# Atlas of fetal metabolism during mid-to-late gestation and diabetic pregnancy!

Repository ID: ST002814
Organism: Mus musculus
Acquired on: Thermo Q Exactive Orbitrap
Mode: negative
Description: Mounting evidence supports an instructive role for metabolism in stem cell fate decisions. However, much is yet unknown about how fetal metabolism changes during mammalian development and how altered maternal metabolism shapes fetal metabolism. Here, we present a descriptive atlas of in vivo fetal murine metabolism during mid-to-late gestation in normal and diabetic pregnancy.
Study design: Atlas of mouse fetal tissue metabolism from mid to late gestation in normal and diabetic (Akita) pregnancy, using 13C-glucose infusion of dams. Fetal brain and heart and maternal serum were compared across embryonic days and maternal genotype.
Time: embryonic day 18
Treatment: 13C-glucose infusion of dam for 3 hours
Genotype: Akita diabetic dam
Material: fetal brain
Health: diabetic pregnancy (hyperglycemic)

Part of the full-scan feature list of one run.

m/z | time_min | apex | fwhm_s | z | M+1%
184.9262 | 12.51 | 1.3e4 | 69 | - | -
199.0966 | 12.51 | 1.3e4 | 359 | - | -
440.0200 | 12.57 | 1.4e5 | 33 | - | -
440.0069 | 12.57 | 6.2e4 | 33 | - | -
344.0484 | 12.57 | 4.3e4 | 33 | - | -
419.0421 | 12.57 | 3.7e4 | 23 | - | -
182.9461 | 12.57 | 3.6e4 | 23 | - | -
783.0690 | 12.57 | 3.5e4 | 16 | - | -
535.9940 | 12.57 | 3.2e4 | 30 | - | -
446.0168 | 12.57 | 3.1e4 | 30 | - | -
729.0586 | 12.57 | 2.8e4 | 23 | - | -
328.0469 | 12.57 | 2.0e4 | 16 | - | -
143.0111 | 12.57 | 1.6e4 | 231 | - | -
441.9965 | 12.57 | 1.3e4 | 20 | - | -
182.9549 | 12.62 | 1.2e5 | 256 | - | -
182.9923 | 12.62 | 8.5e4 | 59 | - | -
306.1660 | 12.62 | 5.7e4 | 23 | - | -
523.9933 | 12.62 | 3.3e4 | 33 | - | -
461.9880 | 12.62 | 3.2e4 | 33 | - | -
244.1657 | 12.62 | 3.1e4 | 23 | - | -
532.1131 | 12.62 | 2.9e4 | 30 | - | -
557.9767 | 12.62 | 2.3e4 | 30 | - | -
201.0868 | 12.62 | 1.9e4 | 20 | - | -
745.0251 | 12.62 | 1.4e4 | 20 | - | -
126.0546 | 12.62 | 1.3e4 | 347 | - | -
112.9978 | 12.62 | 1.2e4 | 118 | - | -
328.0576 | 12.62 | 1.2e4 | 172 | - | -
386.0072 | 12.68 | 6.4e4 | 23 | - | -
184.9879 | 12.68 | 4.9e4 | 157 | - | -
483.9841 | 12.68 | 3.6e4 | 33 | - | -
575.1129 | 12.68 | 2.6e4 | 33 | - | -
254.9809 | 12.68 | 2.2e4 | 13 | - | -
379.9893 | 12.68 | 1.7e4 | 13 | - | -
243.0805 | 12.68 | 1.5e4 | 13 | - | -
188.0918 | 12.68 | 1.3e4 | 297 | - | -
176.8941 | 12.68 | 1.3e4 | 20 | - | -
152.0703 | 12.68 | 1.2e4 | 478 | - | -
192.9103 | 12.73 | 7.9e4 | 46 | - | -
273.8825 | 12.73 | 5.6e4 | 26 | - | -
313.1849 | 12.73 | 5.0e4 | 19 | - | -
350.8595 | 12.73 | 3.7e4 | 26 | - | -
274.8802 | 12.73 | 3.0e4 | 16 | - | -
96.9587 | 12.73 | 2.6e4 | 228 | - | -
285.0373 | 12.73 | 2.4e4 | 16 | - | -
115.9192 | 12.73 | 2.0e4 | 23 | - | -
178.9021 | 12.73 | 1.7e4 | 263 | - | -
132.0288 | 12.73 | 1.5e4 | 176 | - | -
196.9021 | 12.78 | 5.8e4 | 53 | - | -
114.9327 | 12.78 | 5.1e4 | 66 | - | -
290.8932 | 12.78 | 3.7e4 | 50 | - | -
516.1548 | 12.78 | 3.1e4 | 13 | - | -
287.0381 | 12.78 | 2.1e4 | 16 | - | -
241.0853 | 12.78 | 1.9e4 | 19 | - | -
357.0257 | 12.78 | 1.7e4 | 16 | - | -
313.0034 | 12.78 | 1.3e4 | 60 | - | -
88.9866 | 12.78 | 1.3e4 | 109 | - | -
319.0626 | 12.84 | 1.8e5 | 23 | - | -
183.0296 | 12.84 | 1.1e5 | 16 | - | -
182.9873 | 12.84 | 8.5e4 | 16 | - | -
198.9531 | 12.84 | 6.5e4 | 352 | - | -
276.9316 | 12.84 | 4.6e4 | 176 | - | -
336.8975 | 12.84 | 3.9e4 | 137 | 1 | 25
185.0277 | 12.84 | 3.7e4 | 53 | - | -
112.9359 | 12.84 | 2.2e4 | 23 | - | -
216.9274 | 12.84 | 1.4e4 | 95 | - | -
116.9133 | 12.84 | 1.3e4 | 33 | - | -
194.8745 | 12.84 | 1.3e4 | 36 | - | -
195.0501 | 12.84 | 1.2e4 | 131 | - | -
341.1908 | 12.89 | 4.6e4 | 20 | - | -
173.0437 | 12.89 | 2.8e4 | 16 | - | -
173.0943 | 12.89 | 2.1e4 | 16 | - | -
237.0906 | 12.89 | 1.5e4 | 324 | - | -
194.9451 | 12.89 | 1.4e4 | 80 | - | -
182.9273 | 12.95 | 2.2e4 | 83 | - | -
293.1753 | 12.95 | 1.8e4 | 505 | - | -
241.0589 | 12.95 | 1.7e4 | 88 | - | -
251.0520 | 12.95 | 1.6e4 | 26 | - | -
385.0319 | 12.95 | 1.4e4 | 26 | - | -
455.0136 | 12.95 | 1.3e4 | 20 | - | -
131.0812 | 13.00 | 2.3e5 | 26 | 1 | 6
369.1968 | 13.00 | 1.5e5 | 20 | 1 | 15
183.0276 | 13.00 | 1.3e5 | 17 | - | -
235.0780 | 13.00 | 1.2e5 | 33 | 1 | 8
182.8957 | 13.00 | 9.3e4 | 17 | - | -
347.2150 | 13.00 | 8.9e4 | 20 | 1 | 15
293.0626 | 13.00 | 8.3e4 | 30 | - | -
301.0499 | 13.00 | 7.6e4 | 33 | - | -
271.0808 | 13.00 | 7.2e4 | 26 | - | -
178.0586 | 13.00 | 6.7e4 | 30 | - | -
257.0861 | 13.00 | 6.1e4 | 30 | - | -
384.1913 | 13.00 | 5.5e4 | 30 | 1 | 12
174.1006 | 13.00 | 5.2e4 | 30 | - | -
391.1788 | 13.00 | 4.7e4 | 20 | - | -
315.0442 | 13.00 | 4.3e4 | 30 | - | -
185.0258 | 13.00 | 4.1e4 | 23 | - | -
211.0591 | 13.00 | 3.5e4 | 30 | - | -
295.0327 | 13.00 | 3.4e4 | 26 | - | -
213.0833 | 13.00 | 3.2e4 | 30 | - | -
95.0036 | 13.00 | 2.6e4 | 188 | - | -
156.0765 | 13.00 | 2.5e4 | 26 | - | -
521.3260 | 13.00 | 2.1e4 | 17 | - | -
485.0247 | 13.00 | 2.1e4 | 26 | - | -
373.0647 | 13.00 | 1.9e4 | 26 | - | -
251.0934 | 13.00 | 1.7e4 | 26 | - | -
341.0421 | 13.00 | 1.7e4 | 30 | - | -
475.1611 | 13.00 | 1.6e4 | 17 | - | -
407.0477 | 13.00 | 1.6e4 | 30 | - | -
445.1918 | 13.00 | 1.5e4 | 17 | - | -
347.0686 | 13.00 | 1.5e4 | 23 | - | -
467.1736 | 13.00 | 1.3e4 | 17 | - | -
154.9460 | 13.06 | 1.9e5 | 232 | - | -
279.0680 | 13.06 | 8.6e4 | 30 | - | -
229.0610 | 13.06 | 4.9e4 | 30 | - | -
343.0624 | 13.06 | 3.6e4 | 60 | - | -
362.1469 | 13.06 | 3.1e4 | 33 | - | -
253.0758 | 13.06 | 2.6e4 | 30 | - | -
182.9991 | 13.06 | 2.5e4 | 26 | - | -
155.9456 | 13.06 | 2.1e4 | 138 | - | -
295.0417 | 13.06 | 2.1e4 | 30 | - | -
335.0253 | 13.06 | 2.0e4 | 30 | - | -
317.0234 | 13.06 | 1.8e4 | 30 | - | -
234.9205 | 13.06 | 1.7e4 | 85 | - | -
170.1001 | 13.06 | 1.7e4 | 345 | - | -
337.0264 | 13.06 | 1.6e4 | 30 | - | -
451.0420 | 13.06 | 1.5e4 | 26 | - | -
94.9916 | 13.11 | 2.0e5 | 63 | - | -
232.9238 | 13.11 | 1.9e5 | 152 | - | -
173.9563 | 13.11 | 1.5e5 | 228 | 1 | 12
174.9535 | 13.11 | 9.9e4 | 201 | - | -
184.9864 | 13.11 | 4.2e4 | 53 | - | -
184.9514 | 13.11 | 3.2e4 | 169 | - | -
233.9234 | 13.11 | 2.9e4 | 135 | - | -
381.2021 | 13.11 | 1.8e4 | 324 | - | -
173.0807 | 13.11 | 1.5e4 | 30 | - | -
319.0481 | 13.11 | 1.5e4 | 27 | - | -
172.9811 | 13.11 | 1.5e4 | 51 | - | -
257.9240 | 13.11 | 1.5e4 | 176 | - | -
138.9861 | 13.11 | 1.4e4 | 313 | - | -
182.9382 | 13.17 | 6.6e4 | 23 | - | -
317.8730 | 13.17 | 2.2e4 | 27 | - | -
183.0301 | 13.22 | 1.1e5 | 27 | - | -
172.8962 | 13.22 | 1.4e4 | 47 | - | -
153.0655 | 13.22 | 1.3e4 | 34 | - | -
182.8981 | 13.28 | 1.2e5 | 17 | - | -
137.0261 | 13.28 | 1.6e4 | 183 | - | -
260.9284 | 13.28 | 1.3e4 | 163 | - | -
310.9014 | 13.34 | 3.5e4 | 135 | - | -
220.9353 | 13.34 | 3.5e4 | 301 | - | -
219.9389 | 13.34 | 1.2e4 | 166 | - | -
124.0059 | 13.39 | 5.3e4 | 92 | - | -
258.9203 | 13.39 | 5.2e4 | 238 | - | -
471.0855 | 13.39 | 2.5e4 | 20 | - | -
196.9276 | 13.39 | 2.2e4 | 225 | - | -
286.0125 | 13.39 | 1.7e4 | 177 | - | -
174.9168 | 13.39 | 1.3e4 | 287 | - | -
449.1037 | 13.44 | 1.3e5 | 20 | 1 | 25
224.0480 | 13.44 | 3.0e4 | 20 | - | -
136.9607 | 13.44 | 2.7e4 | 214 | - | -
192.9183 | 13.44 | 2.0e4 | 233 | - | -
292.8907 | 13.44 | 1.9e4 | 128 | - | -
275.9345 | 13.44 | 1.5e4 | 172 | - | -
182.9303 | 13.50 | 5.5e4 | 48 | - | -
298.9127 | 13.50 | 5.1e4 | 276 | - | -
118.9501 | 13.50 | 4.6e4 | 256 | - | -
208.9336 | 13.50 | 2.7e4 | 181 | - | -
320.8952 | 13.50 | 2.6e4 | 162 | - | -
182.9466 | 13.50 | 2.5e4 | 73 | - | -
297.9165 | 13.50 | 1.7e4 | 88 | - | -
236.9207 | 13.50 | 1.5e4 | 188 | - | -
187.1189 | 13.56 | 2.3e5 | 24 | 1 | 7
76.9686 | 13.56 | 1.1e5 | 129 | - | -
158.9427 | 13.56 | 5.6e4 | 256 | - | -
209.1008 | 13.56 | 3.8e4 | 24 | - | -
152.9257 | 13.56 | 1.7e4 | 228 | - | -
358.8794 | 13.56 | 1.5e4 | 159 | - | -
172.9318 | 13.56 | 1.3e4 | 54 | - | -
94.9689 | 13.62 | 2.3e4 | 34 | - | -
214.9385 | 13.62 | 1.3e4 | 201 | - | -
136.9481 | 13.68 | 1.7e4 | 252 | - | -
180.9510 | 13.68 | 1.5e4 | 183 | - | -
94.9698 | 13.68 | 1.4e4 | 41 | - | -
240.8952 | 13.79 | 1.3e4 | 21 | - | -
260.8730 | 13.85 | 1.8e5 | 28 | - | -
118.9408 | 13.85 | 1.0e5 | 28 | - | -
282.8549 | 13.85 | 5.8e4 | 28 | - | -
174.9458 | 13.85 | 4.8e4 | 162 | - | -
411.0886 | 13.85 | 3.5e4 | 155 | 1 | 23
358.8370 | 13.85 | 2.8e4 | 46 | - | -
378.8423 | 13.85 | 2.5e4 | 28 | - | -
322.8473 | 13.85 | 1.7e4 | 28 | - | -
380.8313 | 13.85 | 1.5e4 | 39 | - | -
471.9601 | 13.85 | 1.4e4 | 21 | - | -
276.8468 | 13.85 | 1.4e4 | 28 | - | -
280.8597 | 13.85 | 1.4e4 | 28 | - | -
240.8699 | 13.85 | 1.3e4 | 123 | - | -
183.0282 | 13.91 | 1.2e5 | 67 | - | -
358.8495 | 13.91 | 1.8e4 | 28 | - | -
158.9240 | 14.20 | 1.8e5 | 25 | - | -
340.8389 | 14.20 | 1.3e5 | 28 | - | -
362.8210 | 14.20 | 4.6e4 | 28 | - | -
484.8782 | 14.20 | 3.0e4 | 56 | - | -
178.9139 | 14.20 | 2.0e4 | 25 | - | -
384.8030 | 14.20 | 1.8e4 | 25 | - | -
252.9235 | 14.20 | 1.5e4 | 120 | - | -
356.8134 | 14.20 | 1.3e4 | 21 | - | -
438.8023 | 14.20 | 1.3e4 | 25 | - | -
360.8256 | 14.20 | 1.3e4 | 25 | - | -
388.8908 | 14.26 | 1.8e4 | 210 | - | -
551.9266 | 14.26 | 1.5e4 | 18 | - | -
139.0056 | 14.32 | 2.1e4 | 286 | - | -
360.8870 | 14.32 | 1.3e4 | 298 | - | -
258.8909 | 14.38 | 1.4e4 | 264 | - | -
182.9553 | 14.44 | 1.1e5 | 241 | - | -
156.9536 | 14.44 | 1.8e4 | 281 | - | -
94.9759 | 14.44 | 1.5e4 | 219 | - | -
182.9381 | 14.56 | 7.9e4 | 53 | - | -
94.9823 | 14.56 | 1.4e4 | 49 | - | -
172.9817 | 14.56 | 1.4e4 | 39 | - | -
182.9906 | 14.62 | 1.1e5 | 53 | - | -
184.9875 | 14.62 | 3.8e4 | 42 | - | -
194.9390 | 14.62 | 3.2e4 | 290 | - | -
313.9302 | 14.62 | 2.5e4 | 130 | - | -
94.9890 | 14.62 | 2.4e4 | 28 | - | -
280.9037 | 14.62 | 1.6e4 | 281 | - | -
94.9676 | 14.62 | 1.4e4 | 70 | - | -
408.8888 | 14.62 | 1.2e4 | 199 | - | -
250.0360 | 14.67 | 7.1e4 | 314 | - | -
325.1834 | 14.67 | 2.7e4 | 557 | 1 | 26
184.8951 | 14.74 | 2.8e4 | 42 | - | -
198.9077 | 14.74 | 2.5e4 | 21 | - | -
398.8231 | 14.79 | 8.4e4 | 25 | - | -
185.0282 | 14.79 | 3.1e4 | 60 | - | -
209.8920 | 14.79 | 2.4e4 | 28 | - | -
420.8051 | 14.79 | 2.0e4 | 28 | - | -
297.1522 | 14.79 | 1.5e4 | 307 | - | -
182.8953 | 14.85 | 9.6e4 | 21 | - | -
182.9870 | 14.85 | 7.6e4 | 18 | - | -
182.9560 | 14.91 | 9.6e4 | 35 | - | -
407.9008 | 14.91 | 4.2e4 | 223 | - | -
184.9349 | 14.91 | 3.0e4 | 39 | - | -
235.9527 | 15.09 | 1.2e5 | 188 | - | -
176.9409 | 15.15 | 2.5e4 | 305 | - | -
182.9919 | 15.20 | 1.1e5 | 35 | - | -
206.0457 | 15.20 | 7.9e4 | 318 | - | -
182.8973 | 15.26 | 1.2e5 | 28 | - | -
184.8926 | 15.26 | 3.9e4 | 49 | - | -
305.9934 | 15.26 | 1.3e4 | 271 | - | -
74.9924 | 15.32 | 4.4e4 | 345 | - | -
330.9127 | 15.32 | 1.2e4 | 285 | - | -
430.8723 | 15.38 | 1.9e4 | 237 | - | -
158.9747 | 15.38 | 1.6e4 | 298 | - | -
184.9366 | 15.38 | 1.4e4 | 84 | - | -
140.9642 | 15.44 | 8.3e4 | 298 | - | -
410.8346 | 15.44 | 1.2e4 | 205 | - | -
183.0294 | 15.50 | 1.2e5 | 17 | - | -
185.0256 | 15.50 | 4.0e4 | 118 | - | -
184.9517 | 15.50 | 2.9e4 | 98 | - | -
95.0035 | 15.50 | 2.4e4 | 63 | - | -
182.9430 | 15.55 | 2.5e4 | 87 | - | -
268.0706 | 15.55 | 1.6e4 | 257 | - | -
182.9884 | 15.61 | 9.7e4 | 56 | - | -
330.8588 | 15.61 | 1.5e4 | 175 | - | -
148.9606 | 15.61 | 1.3e4 | 264 | - | -
182.8981 | 15.67 | 1.2e5 | 24 | - | -
184.8934 | 15.67 | 3.9e4 | 42 | - | -
416.8319 | 15.67 | 1.7e4 | 237 | - | -
348.8604 | 15.73 | 1.4e4 | 125 | - | -
94.9690 | 15.79 | 2.4e4 | 81 | - | -
182.9354 | 15.84 | 1.2e5 | 66 | - | -
184.9320 | 15.84 | 3.7e4 | 108 | - | -
526.8465 | 15.90 | 1.4e4 | 118 | - | -
182.9914 | 15.96 | 1.1e5 | 28 | - | -
182.8960 | 15.96 | 8.1e4 | 17 | - | -
182.9383 | 15.96 | 6.6e4 | 31 | - | -
184.9888 | 15.96 | 3.7e4 | 28 | - | -
182.9795 | 15.96 | 3.2e4 | 76 | - | -
168.9599 | 15.96 | 2.0e4 | 194 | - | -
172.9161 | 15.96 | 1.5e4 | 264 | - | -
165.9421 | 15.96 | 1.3e4 | 294 | - | -
182.9300 | 16.01 | 4.3e4 | 24 | - | -
141.9650 | 16.01 | 1.5e4 | 219 | - | -
94.9822 | 16.01 | 1.2e4 | 56 | - | -
329.9236 | 16.08 | 4.3e4 | 209 | - | -
276.9257 | 16.08 | 1.9e4 | 125 | - | -
255.9180 | 16.13 | 2.1e4 | 205 | - | -
232.9361 | 16.13 | 1.6e4 | 224 | - | -
354.9030 | 16.13 | 1.5e4 | 185 | - | -
174.9661 | 16.13 | 1.3e4 | 139 | - | -
406.9013 | 16.19 | 1.9e5 | 220 | - | -
314.8852 | 16.19 | 1.4e5 | 230 | - | -
414.8441 | 16.19 | 5.0e4 | 205 | 1 | 28
315.8847 | 16.19 | 2.6e4 | 201 | - | -
372.9138 | 16.19 | 1.6e4 | 199 | - | -
156.9418 | 16.25 | 1.3e5 | 349 | - | -
252.9435 | 16.25 | 2.2e4 | 209 | - | -
95.0036 | 16.25 | 2.1e4 | 73 | - | -
393.8616 | 16.25 | 1.3e4 | 178 | - | -
372.8752 | 16.31 | 2.0e4 | 181 | - | -
152.9823 | 16.31 | 1.2e4 | 160 | - | -
184.9863 | 16.36 | 3.4e4 | 31 | - | -
498.8260 | 16.42 | 1.8e4 | 233 | - | -
198.9484 | 16.42 | 1.5e4 | 191 | - | -
150.9367 | 16.42 | 1.4e4 | 237 | - | -
328.8868 | 16.42 | 1.3e4 | 177 | - | -
332.8955 | 16.48 | 6.5e4 | 220 | 1 | 16
392.8624 | 16.48 | 5.8e4 | 206 | - | -
154.9709 | 16.48 | 2.9e4 | 173 | - | -
330.9211 | 16.48 | 2.8e4 | 209 | - | -
408.9001 | 16.54 | 2.1e4 | 206 | - | -
238.8893 | 16.54 | 1.7e4 | 69 | - | -
388.8531 | 16.54 | 1.6e4 | 185 | - | -
370.8925 | 16.54 | 1.5e4 | 135 | - | -
183.0271 | 16.60 | 1.0e5 | 143 | - | -
182.9302 | 16.60 | 4.5e4 | 86 | - | -
234.9316 | 16.60 | 1.7e4 | 274 | - | -
182.8950 | 16.65 | 4.9e4 | 17 | - | -
232.9487 | 16.65 | 1.6e4 | 159 | - | -
251.9465 | 16.71 | 3.3e4 | 202 | - | -
316.8816 | 16.71 | 1.7e4 | 167 | - | -
370.8517 | 16.71 | 1.5e4 | 162 | - | -
142.9618 | 16.71 | 1.3e4 | 281 | - | -
183.0298 | 16.77 | 9.1e4 | 11 | - | -
154.9584 | 16.77 | 6.0e4 | 226 | - | -
184.8948 | 16.77 | 2.6e4 | 28 | - | -
292.9156 | 16.77 | 1.7e4 | 149 | - | -
182.9251 | 16.77 | 1.3e4 | 41 | - | -
394.8589 | 16.88 | 1.5e4 | 198 | - | -
492.8600 | 16.88 | 1.3e4 | 167 | - | -
254.9184 | 16.94 | 1.7e5 | 237 | - | -
436.8256 | 16.94 | 2.1e4 | 226 | - | -
270.8924 | 16.94 | 1.5e4 | 191 | - | -
238.8907 | 16.94 | 1.3e4 | 49 | - | -
182.9378 | 17.00 | 6.9e4 | 24 | - | -
312.9111 | 17.00 | 1.3e4 | 104 | - | -
156.9070 | 17.06 | 4.8e4 | 51 | - | -
118.0076 | 17.06 | 1.8e4 | 251 | - | -
182.9812 | 17.06 | 1.7e4 | 31 | - | -
158.9075 | 17.06 | 1.5e4 | 51 | - | -
316.0439 | 17.11 | 1.3e4 | 281 | - | -
95.0036 | 17.17 | 2.0e4 | 48 | - | -
160.9085 | 17.22 | 1.8e4 | 44 | - | -
184.9367 | 17.22 | 1.4e4 | 58 | - | -
354.8777 | 17.28 | 7.8e4 | 226 | - | -
184.9320 | 17.28 | 3.3e4 | 28 | - | -
256.9152 | 17.28 | 1.3e4 | 198 | - | -
182.9877 | 17.34 | 1.0e5 | 51 | - | -
183.0272 | 17.34 | 8.1e4 | 14 | - | -
94.9692 | 17.34 | 2.1e4 | 79 | - | -
254.9305 | 17.34 | 1.5e4 | 170 | - | -
420.8497 | 17.34 | 1.3e4 | 159 | - | -
336.8672 | 17.40 | 4.3e4 | 237 | - | -
520.8081 | 17.40 | 2.4e4 | 69 | - | -
183.0010 | 17.40 | 1.3e4 | 51 | - | -
146.9646 | 17.46 | 2.8e4 | 45 | - | -
276.9006 | 17.46 | 2.6e4 | 152 | - | -
194.9634 | 17.46 | 1.4e4 | 162 | - | -
173.9688 | 17.46 | 1.4e4 | 226 | - | -
377.8587 | 17.46 | 1.3e4 | 69 | - | -
123.9450 | 17.51 | 3.8e4 | 31 | - | -
105.9345 | 17.51 | 3.0e4 | 34 | - | -
182.9356 | 17.57 | 1.2e5 | 51 | - | -
94.9689 | 17.57 | 2.2e4 | 48 | - | -
206.9364 | 17.63 | 1.6e4 | 240 | - | -
332.8726 | 17.63 | 1.5e4 | 58 | - | -
378.8572 | 17.63 | 1.2e4 | 28 | - | -
299.8867 | 17.68 | 1.7e4 | 31 | - | -
296.8817 | 17.68 | 1.7e4 | 128 | - | -
182.9262 | 17.68 | 1.4e4 | 20 | - | -
114.0183 | 17.68 | 1.2e4 | 318 | - | -
194.9512 | 17.74 | 1.2e5 | 209 | - | -
222.9141 | 17.74 | 9.7e4 | 289 | - | -
246.9291 | 17.74 | 7.5e4 | 65 | 1 | 15
180.9570 | 17.74 | 7.0e4 | 282 | 1 | 14
376.8595 | 17.74 | 6.5e4 | 79 | - | -
294.9108 | 17.74 | 5.3e4 | 128 | - | -
262.9073 | 17.74 | 4.2e4 | 65 | - | -
184.9864 | 17.74 | 3.7e4 | 145 | - | -
290.0286 | 17.74 | 3.7e4 | 295 | - | -
460.8417 | 17.74 | 3.4e4 | 41 | - | -
176.9347 | 17.74 | 1.5e4 | 225 | - | -
352.8681 | 17.74 | 1.4e4 | 20 | - | -
344.8519 | 17.74 | 1.3e4 | 124 | - | -
312.0104 | 17.80 | 5.5e4 | 58 | - | -
300.9158 | 17.80 | 3.6e4 | 41 | - | -
306.8965 | 17.80 | 3.2e4 | 58 | - | -
323.8735 | 17.80 | 3.1e4 | 17 | - | -
342.8721 | 17.80 | 2.9e4 | 48 | - | -
482.8239 | 17.80 | 2.6e4 | 31 | - | -
288.8861 | 17.80 | 2.6e4 | 55 | - | -
272.0182 | 17.80 | 2.6e4 | 298 | - | -
316.8924 | 17.80 | 2.5e4 | 41 | - | -
288.8945 | 17.80 | 2.4e4 | 233 | - | -
320.8900 | 17.80 | 2.3e4 | 93 | - | -
260.9227 | 17.80 | 2.2e4 | 55 | - | -
442.8302 | 17.80 | 2.1e4 | 35 | - | -
300.9034 | 17.80 | 1.5e4 | 149 | - | -
437.8244 | 17.80 | 1.3e4 | 31 | - | -
542.7898 | 17.80 | 1.3e4 | 34 | - | -
548.7940 | 17.80 | 1.3e4 | 34 | - | -
328.8781 | 17.85 | 7.0e4 | 45 | - | -
